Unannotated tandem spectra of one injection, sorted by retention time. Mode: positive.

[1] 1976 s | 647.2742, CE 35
mass | rel_int
381.372 | 698
470.477 | 262
471.328 | 651
492.296 | 692
493.272 | 292
497.394 | 477
500.182 | 274
513.283 | 381
578.400 | 345
580.929 | 513
585.281 | 564
602.424 | 881
603.264 | 273
611.167 | 306
621.188 | 801
628.624 | 606
629.331 | 999
634.403 | 465

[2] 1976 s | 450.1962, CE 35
mass | rel_int
145.060 | 860
162.918 | 341
175.098 | 122
187.029 | 156
204.935 | 191
217.113 | 974
229.116 | 120
234.989 | 999
246.984 | 178
252.846 | 300
258.887 | 231
265.170 | 287
270.160 | 133
270.939 | 112
294.924 | 379
301.021 | 519
318.009 | 107
432.827 | 378

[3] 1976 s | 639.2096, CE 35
mass | rel_int
282.968 | 159
331.121 | 157
347.175 | 208
458.751 | 52
463.269 | 79
477.155 | 57
484.249 | 59
484.916 | 78
486.803 | 62
488.209 | 55
509.903 | 59
551.232 | 220
558.762 | 54
586.056 | 66
614.055 | 138
620.383 | 999
621.342 | 271
629.447 | 103

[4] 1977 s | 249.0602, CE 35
mass | rel_int
108.879 | 35
115.046 | 51
127.031 | 286
145.018 | 59
173.059 | 127
175.004 | 24
183.078 | 26
189.051 | 24
191.058 | 55
193.064 | 107
195.169 | 32
203.089 | 69
205.080 | 28
217.043 | 35
221.152 | 67
225.870 | 25
231.043 | 999
232.232 | 30

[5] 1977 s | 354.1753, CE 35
mass | rel_int
174.101 | 58
181.949 | 52
192.092 | 141
236.278 | 49
248.984 | 41
288.007 | 63
291.260 | 30
294.290 | 35
307.242 | 36
308.316 | 31
317.195 | 44
318.302 | 248
324.200 | 80
327.126 | 57
335.333 | 459
336.200 | 999
337.255 | 203
345.191 | 42

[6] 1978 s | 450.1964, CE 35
mass | rel_int
144.979 | 999
162.889 | 357
175.072 | 139
180.850 | 110
187.115 | 130
205.042 | 220
217.088 | 953
229.076 | 112
234.936 | 997
247.146 | 209
258.895 | 284
264.992 | 318
270.141 | 75
270.934 | 143
295.014 | 345
300.962 | 613
318.117 | 102
432.862 | 367

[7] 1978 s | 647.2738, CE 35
mass | rel_int
381.348 | 677
421.871 | 380
430.921 | 417
471.304 | 726
482.512 | 376
484.162 | 402
484.984 | 740
492.852 | 599
502.726 | 301
559.808 | 543
567.720 | 660
586.663 | 523
593.024 | 365
603.411 | 751
628.055 | 417
628.834 | 999
629.614 | 973
631.896 | 393

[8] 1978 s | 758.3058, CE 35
mass | rel_int
264.983 | 129
271.313 | 165
272.140 | 116
302.175 | 134
304.930 | 188
330.176 | 103
331.128 | 105
345.407 | 103
368.317 | 133
454.195 | 164
501.235 | 999
564.276 | 160
582.329 | 554
603.445 | 146
651.387 | 164
669.653 | 237
723.164 | 223
740.529 | 403

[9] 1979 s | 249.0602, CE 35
mass | rel_int
109.053 | 31
126.989 | 319
129.979 | 43
144.845 | 108
150.164 | 25
172.986 | 97
174.976 | 60
189.024 | 33
191.159 | 40
193.127 | 145
203.011 | 74
206.971 | 77
208.063 | 25
212.832 | 44
216.933 | 30
221.022 | 68
231.069 | 999
232.107 | 32

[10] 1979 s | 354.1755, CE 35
mass | rel_int
174.000 | 30
182.051 | 28
183.090 | 36
188.953 | 32
192.002 | 139
203.142 | 28
236.239 | 24
250.994 | 26
251.936 | 42
287.810 | 66
307.174 | 30
309.172 | 30
318.223 | 70
319.226 | 32
324.082 | 144
325.354 | 26
336.126 | 999
337.169 | 491

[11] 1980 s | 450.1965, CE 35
mass | rel_int
145.070 | 967
162.901 | 424
175.077 | 135
180.935 | 97
186.995 | 164
205.006 | 225
217.052 | 987
229.126 | 128
234.980 | 999
247.008 | 218
252.772 | 470
258.967 | 253
265.015 | 262
270.814 | 148
295.132 | 349
300.878 | 684
318.074 | 115
432.964 | 305

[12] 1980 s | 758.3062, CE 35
mass | rel_int
271.143 | 141
272.181 | 140
280.698 | 102
309.284 | 68
454.312 | 141
501.322 | 999
564.480 | 346
580.303 | 76
582.504 | 113
585.469 | 77
651.671 | 193
657.408 | 109
664.514 | 114
669.005 | 62
687.146 | 106
722.296 | 74
740.192 | 487
749.536 | 122

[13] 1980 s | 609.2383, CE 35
mass | rel_int
244.850 | 269
433.450 | 422
434.236 | 136
445.132 | 223
446.250 | 194
462.148 | 141
475.046 | 144
476.287 | 393
496.332 | 246
547.164 | 324
548.077 | 212
552.791 | 237
563.201 | 242
565.216 | 272
590.353 | 452
591.429 | 999
599.741 | 196
601.339 | 452

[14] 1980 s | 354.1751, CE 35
mass | rel_int
170.044 | 24
182.111 | 30
191.946 | 113
252.032 | 47
287.804 | 56
294.249 | 33
306.158 | 24
308.100 | 35
317.100 | 26
318.091 | 95
319.296 | 24
324.001 | 200
331.299 | 45
335.262 | 244
336.139 | 999
337.157 | 401
340.226 | 29
344.792 | 33

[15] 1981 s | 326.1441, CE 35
mass | rel_int
105.022 | 22
215.111 | 31
231.054 | 65
232.052 | 119
233.093 | 22
248.944 | 65
249.986 | 77
251.055 | 46
267.165 | 13
269.184 | 42
270.242 | 76
273.101 | 11
274.040 | 162
291.835 | 999
295.238 | 18
299.013 | 18
309.178 | 70
310.082 | 15

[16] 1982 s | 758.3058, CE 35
mass | rel_int
271.193 | 62
272.137 | 132
308.353 | 58
426.423 | 213
454.237 | 108
472.241 | 51
474.893 | 70
483.368 | 154
501.381 | 999
511.422 | 133
554.542 | 85
564.345 | 501
582.552 | 298
629.542 | 52
651.812 | 107
669.519 | 193
739.875 | 107
740.554 | 55

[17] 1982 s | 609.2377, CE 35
mass | rel_int
333.711 | 244
346.373 | 287
377.418 | 238
432.240 | 582
433.318 | 682
447.362 | 436
454.755 | 337
476.759 | 241
477.359 | 713
493.210 | 525
521.521 | 470
562.174 | 314
563.408 | 362
564.342 | 419
583.717 | 486
590.492 | 680
591.259 | 999
600.973 | 265

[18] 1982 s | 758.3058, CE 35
mass | rel_int
325.394 | 421
342.253 | 156
433.258 | 132
451.159 | 265
501.376 | 999
502.498 | 288
554.241 | 123
564.901 | 123
565.641 | 379
588.926 | 138
651.515 | 178
669.326 | 506
670.602 | 160
695.066 | 129
708.628 | 125
732.106 | 340
740.615 | 166
741.440 | 915

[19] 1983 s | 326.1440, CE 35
mass | rel_int
104.973 | 27
230.913 | 93
232.017 | 147
233.087 | 10
236.222 | 13
248.836 | 56
249.881 | 92
251.052 | 35
267.183 | 14
269.071 | 13
270.202 | 39
274.164 | 156
291.297 | 308
291.951 | 999
309.017 | 35

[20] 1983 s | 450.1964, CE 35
mass | rel_int
145.026 | 929
146.044 | 254
162.961 | 335
186.992 | 123
205.069 | 188
217.132 | 902
218.098 | 390
235.018 | 999
235.980 | 239
247.065 | 192
253.761 | 131
258.822 | 252
264.972 | 292
270.822 | 197
294.941 | 440
300.877 | 670
301.915 | 179
432.940 | 406

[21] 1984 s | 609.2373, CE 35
mass | rel_int
432.185 | 193
433.071 | 182
447.316 | 297
475.362 | 177
477.302 | 279
513.471 | 182
517.660 | 190
519.431 | 192
522.908 | 250
534.160 | 238
546.596 | 167
560.700 | 210
565.363 | 195
573.304 | 192
581.314 | 171
590.450 | 670
591.210 | 999
592.322 | 222

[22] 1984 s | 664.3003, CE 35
mass | rel_int
339.046 | 405
355.062 | 383
356.172 | 749
393.319 | 264
397.192 | 386
412.252 | 399
445.221 | 278
472.136 | 383
485.346 | 654
489.151 | 310
502.178 | 422
531.511 | 373
535.515 | 261
607.152 | 392
610.235 | 319
614.665 | 999
638.375 | 577
646.582 | 916

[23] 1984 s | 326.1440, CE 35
mass | rel_int
104.910 | 26
128.019 | 13
215.026 | 16
230.890 | 76
232.007 | 154
233.127 | 26
249.155 | 65
250.089 | 76
251.003 | 42
269.282 | 26
270.176 | 52
273.077 | 30
274.121 | 138
290.172 | 17
291.190 | 254
291.969 | 999
295.184 | 13
309.080 | 67

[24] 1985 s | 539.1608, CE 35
mass | rel_int
272.269 | 343
273.169 | 240
289.990 | 683
291.133 | 647
312.104 | 382
362.294 | 790
363.407 | 217
384.706 | 300
444.926 | 251
446.060 | 558
453.157 | 284
460.951 | 556
494.682 | 313
503.190 | 257
509.084 | 210
516.705 | 318
520.360 | 818
521.155 | 999

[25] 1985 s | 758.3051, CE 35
mass | rel_int
501.315 | 999
502.388 | 88
506.159 | 121
555.377 | 117
564.377 | 196
573.040 | 79
582.407 | 402
583.261 | 79
614.448 | 292
633.356 | 189
651.585 | 87
655.885 | 124
669.537 | 136
676.717 | 339
726.585 | 105
740.498 | 209
747.532 | 208
750.367 | 215

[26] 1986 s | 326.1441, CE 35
mass | rel_int
104.994 | 30
126.997 | 22
231.008 | 165
249.054 | 99
266.142 | 15
269.241 | 21
272.988 | 125
290.881 | 999

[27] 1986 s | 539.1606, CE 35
mass | rel_int
272.154 | 529
272.908 | 247
290.258 | 999
291.072 | 467
362.399 | 649
363.267 | 292
376.066 | 268
377.019 | 409
431.164 | 220
445.223 | 300
446.173 | 405
452.311 | 257
461.100 | 353
479.115 | 316
495.224 | 396
503.284 | 211
520.642 | 795
521.400 | 735

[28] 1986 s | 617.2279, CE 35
mass | rel_int
261.135 | 387
281.243 | 187
324.130 | 191
358.022 | 304
407.976 | 300
420.295 | 209
449.273 | 236
468.745 | 312
471.274 | 192
488.165 | 321
489.378 | 472
511.196 | 197
514.443 | 321
540.968 | 309
574.291 | 446
583.527 | 305
600.399 | 428
601.371 | 999

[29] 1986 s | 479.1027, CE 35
mass | rel_int
181.169 | 18
226.961 | 25
230.862 | 33
317.283 | 27
324.729 | 17
328.329 | 79
331.226 | 27
332.133 | 23
347.088 | 32
393.131 | 55
394.342 | 23
424.881 | 24
434.653 | 24
435.361 | 23
442.117 | 21
443.113 | 91
448.248 | 44
461.108 | 999

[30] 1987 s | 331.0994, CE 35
mass | rel_int
227.117 | 32
245.102 | 50
269.141 | 19
271.097 | 51
287.239 | 999
312.312 | 21
313.219 | 33

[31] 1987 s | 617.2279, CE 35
mass | rel_int
260.242 | 349
440.389 | 172
455.101 | 238
466.429 | 175
481.577 | 178
487.466 | 190
497.229 | 328
553.862 | 372
555.799 | 736
557.074 | 306
557.682 | 230
572.506 | 315
573.585 | 352
580.741 | 194
598.198 | 618
599.434 | 999
600.708 | 378
609.483 | 252

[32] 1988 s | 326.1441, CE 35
mass | rel_int
104.976 | 30
127.033 | 22
230.910 | 174
248.865 | 116
266.104 | 12
269.257 | 16
273.017 | 160
290.858 | 999

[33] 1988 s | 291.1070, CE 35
mass | rel_int
84.097 | 69
125.983 | 174
126.958 | 444
168.107 | 148
169.013 | 238
169.932 | 54
189.073 | 69
190.175 | 82
203.976 | 162
205.089 | 98
227.954 | 69
230.946 | 999
244.981 | 130
247.148 | 65
248.231 | 58
249.147 | 54
272.105 | 474
273.103 | 994

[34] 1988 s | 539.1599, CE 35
mass | rel_int
272.026 | 467
273.150 | 266
290.139 | 999
291.312 | 457
362.261 | 298
376.322 | 221
442.901 | 290
446.059 | 502
452.164 | 340
453.168 | 389
461.149 | 412
479.300 | 300
494.294 | 206
495.301 | 358
520.483 | 345
521.305 | 703
529.759 | 217
530.439 | 293

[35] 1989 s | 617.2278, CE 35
mass | rel_int
245.142 | 261
248.245 | 290
277.069 | 225
278.955 | 267
313.205 | 291
359.145 | 377
384.880 | 244
419.060 | 416
440.399 | 496
454.249 | 307
455.453 | 553
489.981 | 380
498.148 | 312
528.312 | 249
581.270 | 279
598.264 | 971
599.226 | 999
608.671 | 311

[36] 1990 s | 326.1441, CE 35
mass | rel_int
105.001 | 31
127.023 | 22
231.007 | 178
249.010 | 105
266.076 | 16
269.221 | 14
273.068 | 158
290.873 | 999

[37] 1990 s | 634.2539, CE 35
mass | rel_int
343.381 | 56
383.950 | 50
410.222 | 49
457.396 | 101
458.460 | 55
472.382 | 178
480.113 | 59
501.265 | 104
558.254 | 41
568.068 | 194
571.636 | 49
587.786 | 999
588.826 | 67
590.480 | 46
591.193 | 61
615.006 | 169
616.471 | 51
626.059 | 42

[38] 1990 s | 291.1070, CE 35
mass | rel_int
83.928 | 187
125.942 | 281
126.993 | 585
168.097 | 243
169.128 | 274
188.955 | 72
204.151 | 111
211.923 | 59
213.048 | 141
228.036 | 79
231.126 | 775
243.972 | 56
245.047 | 138
246.952 | 76
248.280 | 57
262.888 | 105
272.122 | 412
273.058 | 999

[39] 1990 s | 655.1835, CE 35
mass | rel_int
303.187 | 56
347.150 | 67
363.139 | 161
392.322 | 40
442.432 | 39
479.012 | 49
492.250 | 35
494.422 | 35
523.343 | 35
524.737 | 52
525.562 | 48
567.259 | 999
569.149 | 46
577.328 | 39
609.868 | 54
610.833 | 73
637.169 | 184
641.032 | 35

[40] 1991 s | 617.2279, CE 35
mass | rel_int
308.167 | 160
413.371 | 400
418.232 | 237
440.509 | 146
441.226 | 278
453.899 | 181
470.339 | 226
496.236 | 220
502.236 | 236
535.393 | 297
543.221 | 145
554.310 | 176
563.172 | 184
571.849 | 343
579.940 | 279
581.378 | 336
599.372 | 999
608.233 | 318

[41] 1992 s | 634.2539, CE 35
mass | rel_int
231.249 | 57
453.502 | 99
458.217 | 164
480.418 | 60
487.406 | 71
495.130 | 67
495.967 | 73
501.562 | 237
528.107 | 69
531.779 | 68
568.250 | 420
587.812 | 999
589.078 | 110
590.446 | 79
601.034 | 85
616.362 | 249
623.113 | 73
624.644 | 126

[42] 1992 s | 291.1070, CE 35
mass | rel_int
83.977 | 243
125.961 | 314
127.026 | 504
168.071 | 332
169.033 | 177
189.031 | 102
204.032 | 126
205.046 | 84
212.225 | 73
228.118 | 105
229.941 | 162
231.050 | 670
245.260 | 114
246.209 | 111
249.034 | 73
263.090 | 98
272.172 | 672
273.175 | 999

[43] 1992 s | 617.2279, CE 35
mass | rel_int
246.116 | 439
265.300 | 205
344.834 | 413
392.373 | 172
401.340 | 522
444.372 | 168
452.787 | 190
455.148 | 240
456.181 | 185
463.745 | 190
486.262 | 310
568.933 | 254
573.488 | 384
581.033 | 211
588.102 | 480
594.162 | 362
599.344 | 753
600.397 | 999

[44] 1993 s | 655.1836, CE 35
mass | rel_int
321.109 | 58
345.254 | 82
347.298 | 53
361.204 | 37
363.151 | 172
493.118 | 89
507.249 | 46
525.100 | 179
559.150 | 44
567.274 | 999
576.244 | 55
577.367 | 42
594.948 | 38
617.932 | 121
636.773 | 109
637.568 | 123
645.966 | 43
647.137 | 90

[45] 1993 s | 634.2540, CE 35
mass | rel_int
241.993 | 139
300.022 | 140
318.342 | 237
457.242 | 163
472.574 | 340
501.551 | 285
566.146 | 197
567.810 | 325
573.705 | 185
575.587 | 199
587.627 | 999
589.356 | 281
590.487 | 149
602.089 | 248
610.345 | 214
615.113 | 152
616.445 | 576
617.364 | 180

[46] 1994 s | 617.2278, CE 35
mass | rel_int
203.103 | 353
334.128 | 582
348.149 | 255
376.971 | 280
416.353 | 345
479.950 | 270
484.511 | 336
485.497 | 280
489.168 | 441
529.188 | 326
531.843 | 434
538.332 | 262
541.913 | 698
555.596 | 449
599.291 | 999
600.406 | 664
604.959 | 364
609.099 | 336

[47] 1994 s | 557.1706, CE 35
mass | rel_int
272.185 | 162
308.106 | 148
319.160 | 143
341.307 | 149
371.229 | 261
409.784 | 234
420.320 | 177
452.882 | 168
464.044 | 191
470.678 | 227
483.392 | 158
496.906 | 473
499.981 | 261
510.071 | 209
533.715 | 160
538.480 | 538
539.223 | 999
540.655 | 143

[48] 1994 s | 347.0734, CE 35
mass | rel_int
167.198 | 92
179.911 | 50
184.224 | 70
185.086 | 273
236.012 | 133
256.190 | 50
257.204 | 109
259.321 | 38
261.088 | 40
287.093 | 107
301.223 | 79
303.169 | 340
310.698 | 197
311.358 | 153
317.111 | 93
328.218 | 132
329.169 | 999
330.267 | 62

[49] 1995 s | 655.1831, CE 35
mass | rel_int
303.023 | 141
347.209 | 238
363.114 | 197
428.394 | 71
429.235 | 80
439.313 | 63
468.135 | 68
493.035 | 112
501.121 | 85
507.316 | 66
525.268 | 146
567.215 | 999
597.707 | 73
610.984 | 66
626.263 | 69
631.183 | 86
636.428 | 225
637.224 | 300

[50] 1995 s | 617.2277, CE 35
mass | rel_int
377.347 | 276
401.305 | 353
410.278 | 259
441.330 | 226
456.160 | 307
464.268 | 285
469.390 | 346
487.279 | 304
545.384 | 220
564.591 | 590
571.396 | 257
574.512 | 284
579.417 | 949
599.398 | 685
600.488 | 999
602.407 | 364
603.767 | 547
608.655 | 216

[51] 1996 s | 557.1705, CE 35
mass | rel_int
205.222 | 132
245.115 | 142
353.419 | 145
354.167 | 199
394.261 | 244
395.110 | 156
442.444 | 215
459.956 | 224
468.566 | 331
471.273 | 115
472.196 | 221
511.724 | 307
512.401 | 230
513.385 | 220
519.982 | 236
538.351 | 577
539.224 | 999
539.931 | 197

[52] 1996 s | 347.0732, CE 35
mass | rel_int
126.045 | 61
167.167 | 106
184.145 | 99
184.974 | 138
229.246 | 74
236.194 | 266
248.800 | 70
257.059 | 64
259.127 | 65
261.088 | 105
285.185 | 79
300.215 | 87
301.153 | 180
303.087 | 592
311.230 | 227
317.042 | 154
328.150 | 472
329.202 | 999

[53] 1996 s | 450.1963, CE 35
mass | rel_int
145.023 | 871
162.890 | 287
175.076 | 88
204.974 | 200
217.063 | 839
218.105 | 81
229.095 | 90
234.895 | 999
247.050 | 145
251.999 | 121
252.750 | 412
258.813 | 221
265.029 | 235
270.773 | 207
294.899 | 374
300.880 | 688
318.081 | 99
432.781 | 379

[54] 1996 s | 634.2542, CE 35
mass | rel_int
364.436 | 289
427.231 | 338
459.076 | 309
460.081 | 274
471.977 | 282
473.237 | 522
487.443 | 228
502.661 | 415
503.336 | 741
554.256 | 633
564.162 | 262
568.448 | 244
571.408 | 297
574.996 | 230
588.110 | 446
599.458 | 638
616.403 | 999
617.309 | 334

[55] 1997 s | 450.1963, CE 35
mass | rel_int
145.034 | 863
162.856 | 387
175.074 | 101
180.867 | 85
187.015 | 80
205.045 | 174
217.069 | 798
229.024 | 98
234.925 | 999
235.985 | 77
247.086 | 121
258.868 | 228
265.002 | 256
270.777 | 217
294.911 | 384
300.863 | 585
318.112 | 77
432.808 | 387

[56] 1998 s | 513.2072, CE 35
mass | rel_int
146.018 | 49
188.042 | 440
188.802 | 25
205.025 | 999
308.870 | 26
337.213 | 35
349.168 | 21
351.231 | 30
391.037 | 24
416.043 | 27
427.260 | 26
451.280 | 26
452.534 | 22
468.360 | 19
476.862 | 18
477.563 | 30
495.217 | 147
496.095 | 25

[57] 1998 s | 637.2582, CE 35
mass | rel_int
187.982 | 403
205.041 | 999
420.813 | 16
460.186 | 16
474.211 | 85
475.043 | 23
489.380 | 35
504.041 | 38
505.251 | 25
507.404 | 26
564.564 | 71
570.419 | 22
571.830 | 19
593.335 | 18
618.116 | 16
619.214 | 41
620.654 | 14
627.624 | 20

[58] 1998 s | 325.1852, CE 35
mass | rel_int
163.017 | 30
212.075 | 42
213.094 | 11
268.176 | 999
269.162 | 416
279.192 | 10
307.051 | 35

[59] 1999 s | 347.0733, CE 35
mass | rel_int
185.059 | 230
196.235 | 87
203.130 | 71
225.108 | 125
236.105 | 296
257.157 | 97
258.067 | 85
285.101 | 86
286.291 | 101
287.176 | 84
301.074 | 129
303.112 | 414
310.149 | 138
311.248 | 108
317.156 | 111
319.215 | 76
328.312 | 560
329.266 | 999

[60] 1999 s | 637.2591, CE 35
mass | rel_int
188.099 | 407
205.095 | 999
327.339 | 34
337.158 | 12
437.312 | 11
474.373 | 37
475.227 | 13
483.124 | 11
489.372 | 15
502.906 | 10
504.269 | 22
505.043 | 10
507.237 | 22
551.151 | 19
564.601 | 51
575.648 | 23
618.174 | 39
619.294 | 50

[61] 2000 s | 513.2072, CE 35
mass | rel_int
145.993 | 25
170.035 | 11
188.069 | 431
205.105 | 999
264.286 | 11
344.403 | 17
351.106 | 37
363.291 | 17
379.128 | 41
424.176 | 11
435.313 | 22
467.457 | 13
494.229 | 12
495.181 | 121
502.786 | 25

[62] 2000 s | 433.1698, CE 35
mass | rel_int
144.990 | 692
162.991 | 373
184.984 | 193
217.069 | 999
234.942 | 979
249.032 | 159
271.164 | 479
306.196 | 339
327.101 | 338
328.306 | 306
385.014 | 313
387.190 | 179
389.192 | 159
396.790 | 217
403.683 | 148
414.271 | 391
415.213 | 824
423.784 | 383

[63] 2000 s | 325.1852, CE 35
mass | rel_int
163.042 | 40
212.040 | 34
213.149 | 14
262.821 | 12
268.132 | 999
269.269 | 406
307.126 | 29

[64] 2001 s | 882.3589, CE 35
mass | rel_int
380.417 | 336
446.718 | 207
493.704 | 370
547.463 | 220
558.151 | 254
579.352 | 266
640.016 | 350
661.400 | 311
689.773 | 841
696.440 | 182
701.062 | 194
714.384 | 290
759.951 | 917
792.653 | 332
794.211 | 449
796.409 | 336
851.135 | 999
864.432 | 270

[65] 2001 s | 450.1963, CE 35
mass | rel_int
144.966 | 984
163.065 | 328
175.113 | 125
187.082 | 117
204.915 | 303
217.033 | 999
229.081 | 97
235.064 | 857
247.037 | 212
252.728 | 401
258.901 | 298
265.151 | 274
270.763 | 195
294.889 | 410
300.978 | 539
318.241 | 126
432.259 | 86
432.968 | 320

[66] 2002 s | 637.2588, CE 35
mass | rel_int
188.100 | 475
205.054 | 999
327.279 | 18
460.258 | 14
461.156 | 14
474.337 | 23
475.278 | 12
504.246 | 42
522.454 | 11
531.713 | 21
564.008 | 25
565.103 | 40
571.705 | 13
576.372 | 16
604.592 | 18
613.548 | 16
618.185 | 22
619.258 | 24

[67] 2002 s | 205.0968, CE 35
mass | rel_int
188.014 | 999

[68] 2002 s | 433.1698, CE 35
mass | rel_int
138.998 | 185
145.080 | 767
185.027 | 449
217.134 | 788
234.871 | 948
248.969 | 197
252.724 | 808
270.148 | 554
271.016 | 764
295.046 | 344
301.150 | 332
326.982 | 284
328.259 | 378
387.207 | 268
389.141 | 602
405.283 | 333
414.316 | 774
415.341 | 999

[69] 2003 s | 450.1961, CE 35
mass | rel_int
145.008 | 999
162.937 | 389
167.083 | 118
175.058 | 107
204.966 | 275
217.108 | 881
229.070 | 119
234.940 | 913
247.026 | 213
252.810 | 379
258.953 | 257
265.184 | 237
270.826 | 173
288.144 | 113
294.992 | 358
300.851 | 516
318.065 | 145
432.933 | 288

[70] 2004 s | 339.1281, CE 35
mass | rel_int
127.054 | 32
141.065 | 30
177.054 | 95
178.017 | 46
182.123 | 25
201.022 | 26
231.133 | 335
249.196 | 54
270.080 | 43
273.022 | 28
279.022 | 40
293.178 | 52
294.869 | 32
297.116 | 25
302.986 | 230
320.169 | 183
320.967 | 999
322.292 | 24

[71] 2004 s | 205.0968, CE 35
mass | rel_int
188.009 | 999

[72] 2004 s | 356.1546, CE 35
mass | rel_int
104.907 | 16
126.891 | 34
194.102 | 10
199.061 | 29
212.940 | 44
227.134 | 10
231.029 | 569
248.882 | 152
285.146 | 20
303.074 | 472
310.306 | 16
320.217 | 215
320.949 | 999
337.325 | 43
338.416 | 379
339.079 | 955

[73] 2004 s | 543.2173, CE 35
mass | rel_int
188.097 | 513
205.088 | 999
357.435 | 10
379.067 | 10
411.323 | 10
421.499 | 13
427.414 | 10
499.281 | 12
524.707 | 17
525.447 | 23
534.263 | 10

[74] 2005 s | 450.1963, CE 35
mass | rel_int
145.019 | 901
163.049 | 334
166.982 | 327
175.097 | 119
204.957 | 253
217.055 | 972
229.205 | 118
234.935 | 999
247.063 | 215
258.935 | 252
265.020 | 303
270.967 | 156
287.167 | 249
295.063 | 390
300.935 | 585
431.254 | 125
432.231 | 172
432.928 | 361

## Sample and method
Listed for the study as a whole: Petroselinum crispum, blank sample
Instrument: LTQ-FT (Thermo Fisher Scientific)
This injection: organism: Petroselinum crispum; tissue: shoot; treatment: cultivation shelf grown; cultivar: Paramount
Study: LC-MS analysis of parsley
